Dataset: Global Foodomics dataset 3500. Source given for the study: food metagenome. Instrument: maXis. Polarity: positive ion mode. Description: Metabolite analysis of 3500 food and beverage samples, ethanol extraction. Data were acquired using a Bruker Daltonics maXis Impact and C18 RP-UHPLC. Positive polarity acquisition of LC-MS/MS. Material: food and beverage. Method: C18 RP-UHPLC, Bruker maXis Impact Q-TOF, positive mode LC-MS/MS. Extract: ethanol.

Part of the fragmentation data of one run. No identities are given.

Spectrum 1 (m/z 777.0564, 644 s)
355.283; 100 | 327.254; 60 | 356.287; 26 | 127.111; 23 | 184.072; 22 | 328.254; 13 | 155.142; 10 | 185.076; 3

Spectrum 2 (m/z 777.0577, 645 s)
355.284; 100 | 327.252; 55 | 184.072; 34 | 356.288; 27 | 127.112; 15 | 155.141; 11 | 328.254; 7 | 357.289; 3 | 185.077; 3

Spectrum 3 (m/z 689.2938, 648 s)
521.381; 100 | 522.383; 23 | 355.285; 14 | 377.269; 8 | 356.289; 6 | 327.250; 5 | 349.236; 5 | 523.391; 5 | 195.085; 3

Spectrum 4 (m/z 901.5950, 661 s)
901.601; 100 | 603.539; 5

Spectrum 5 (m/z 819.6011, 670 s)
355.285; 100 | 383.316; 58 | 356.289; 27 | 155.141; 14 | 127.113; 11 | 384.320; 9 | 357.286; 7 | 601.369; 4

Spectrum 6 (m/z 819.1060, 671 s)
355.283; 100 | 383.315; 45 | 356.286; 22 | 155.143; 14 | 127.112; 11 | 384.318; 10 | 357.291; 3 | 447.229; 3 | 385.319; 3

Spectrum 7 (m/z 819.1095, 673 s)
355.285; 100 | 383.315; 51 | 155.142; 18 | 356.286; 18 | 384.316; 11 | 127.110; 8 | 385.317; 7 | 549.411; 6 | 355.242; 5 | 383.272; 5 | 137.127; 4

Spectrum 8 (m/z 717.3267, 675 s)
549.410; 100 | 550.420; 30 | 355.281; 16 | 377.268; 10 | 551.413; 6 | 127.110; 6 | 378.266; 5 | 383.316; 5 | 405.293; 5 | 551.382; 4

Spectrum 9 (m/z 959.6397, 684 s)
959.642; 100 | 101.096; 5 | 604.537; 4 | 603.529; 4

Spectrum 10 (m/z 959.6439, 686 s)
959.640; 100 | 603.541; 9 | 604.528; 5

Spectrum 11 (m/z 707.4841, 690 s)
639.495; 100 | 184.072; 49 | 640.500; 48 | 641.504; 11 | 90.976; 5 | 185.077; 5 | 325.210; 3 | 551.332; 3

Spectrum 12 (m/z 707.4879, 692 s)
639.497; 100 | 184.073; 79 | 640.498; 31 | 707.497; 11 | 607.397; 7 | 641.500; 5 | 495.265; 5 | 705.531; 5 | 663.451; 4

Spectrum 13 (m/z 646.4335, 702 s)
577.446; 100 | 578.448; 35 | 383.314; 23 | 405.297; 13 | 579.448; 9 | 384.319; 6 | 644.596; 4 | 406.297; 4 | 264.267; 3 | 155.142; 3

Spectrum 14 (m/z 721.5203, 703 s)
685.438; 100 | 721.523; 52 | 551.327; 14 | 607.392; 11 | 686.441; 10 | 663.454; 10 | 577.409; 9 | 495.264; 7 | 608.393; 4 | 552.337; 3 | 549.379; 3 | 578.413; 3

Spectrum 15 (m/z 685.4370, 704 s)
685.437; 100

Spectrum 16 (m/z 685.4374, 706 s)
685.437; 100

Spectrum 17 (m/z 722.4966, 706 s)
685.438; 100 | 686.440; 28 | 551.330; 7 | 607.391; 7 | 495.266; 6 | 663.455; 5 | 577.408; 5 | 608.396; 3

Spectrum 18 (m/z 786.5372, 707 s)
124.086; 100 | 125.082; 23 | 123.091; 13 | 663.455; 10 | 607.389; 10 | 551.327; 9 | 128.105; 7 | 495.261; 7 | 122.097; 7 | 721.518; 6 | 608.396; 5 | 664.457; 4 | 184.072; 4 | 552.322; 3

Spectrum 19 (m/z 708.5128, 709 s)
607.392; 100 | 551.329; 98 | 495.266; 97 | 663.455; 90 | 608.395; 48 | 552.332; 37 | 664.459; 36 | 496.270; 25 | 184.072; 16 | 439.204; 13 | 609.402; 10 | 553.337; 6 | 497.275; 6 | 440.204; 6 | 665.476; 6

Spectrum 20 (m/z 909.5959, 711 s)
909.594; 100 | 569.293; 48 | 597.326; 35 | 313.272; 15 | 341.303; 14 | 570.296; 11 | 598.326; 6 | 257.026; 3 | 527.286; 3 | 509.307; 3 | 342.302; 3 | 907.767; 3 | 571.303; 2 | 314.273; 2 | 603.534; 2

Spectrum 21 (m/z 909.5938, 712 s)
909.593; 100 | 569.294; 19 | 597.325; 16 | 313.273; 10 | 341.303; 8 | 570.296; 5 | 598.328; 4 | 314.275; 2 | 257.029; 2 | 342.310; 1 | 599.337; 1 | 849.572; 1 | 571.283; 1

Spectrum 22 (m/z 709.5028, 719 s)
641.513; 100 | 642.515; 45 | 184.072; 25 | 643.518; 13 | 607.391; 13 | 663.456; 11 | 705.798; 11 | 706.132; 11 | 551.322; 9 | 495.264; 9 | 706.470; 8 | 608.394; 7 | 706.800; 7 | 664.459; 7 | 706.533; 4 | 185.077; 4 | 705.481; 3

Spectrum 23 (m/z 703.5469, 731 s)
703.551; 100 | 184.073; 28 | 321.240; 17 | 643.525; 10 | 419.277; 10 | 322.240; 8 | 701.565; 6 | 644.539; 5

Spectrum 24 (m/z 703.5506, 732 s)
703.549; 100 | 184.072; 23 | 321.240; 17 | 419.275; 16 | 643.532; 10 | 644.526; 7 | 351.249; 6 | 383.315; 6 | 322.244; 6 | 533.394; 5 | 561.425; 4 | 420.287; 4 | 355.285; 4

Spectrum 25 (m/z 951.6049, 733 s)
951.602; 100 | 569.292; 38 | 597.326; 36 | 570.298; 15 | 598.330; 9 | 355.285; 9 | 383.314; 9 | 257.026; 7 | 639.336; 6 | 611.307; 4 | 356.287; 4 | 341.303; 3 | 313.269; 3 | 314.282; 3 | 891.577; 3 | 603.538; 3 | 571.301; 2 | 895.616; 2 | 342.314; 2 | 481.278; 2 | 640.343; 2 | 881.739; 2

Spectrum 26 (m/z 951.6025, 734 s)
951.603; 100 | 569.294; 48 | 597.324; 39 | 570.295; 14 | 598.327; 12 | 355.281; 10 | 383.316; 10 | 257.024; 6 | 611.301; 6 | 341.302; 5 | 639.337; 5 | 313.271; 5 | 384.318; 3 | 599.325; 3 | 895.609; 3 | 571.301; 2 | 356.292; 2 | 239.238; 2 | 640.335; 2 | 258.028; 2 | 891.570; 1

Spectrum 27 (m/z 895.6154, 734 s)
895.612; 100 | 555.313; 17 | 341.304; 12 | 556.325; 5 | 342.304; 2

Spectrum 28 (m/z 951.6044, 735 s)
951.604; 100 | 569.296; 46 | 597.324; 40 | 570.300; 13 | 383.315; 10 | 598.332; 10 | 257.026; 6 | 355.281; 5 | 611.306; 4 | 639.325; 3 | 313.272; 3 | 341.302; 3 | 891.590; 3 | 356.289; 3 | 384.321; 3 | 571.294; 2 | 599.331; 2 | 612.310; 2 | 342.317; 2 | 597.235; 2

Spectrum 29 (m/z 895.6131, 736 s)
895.614; 100 | 555.312; 22 | 341.305; 7 | 556.318; 5 | 342.306; 5

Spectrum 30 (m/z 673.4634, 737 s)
605.476; 100 | 606.480; 35 | 383.312; 14 | 607.482; 12 | 411.346; 11 | 433.340; 7 | 405.297; 6 | 412.357; 5
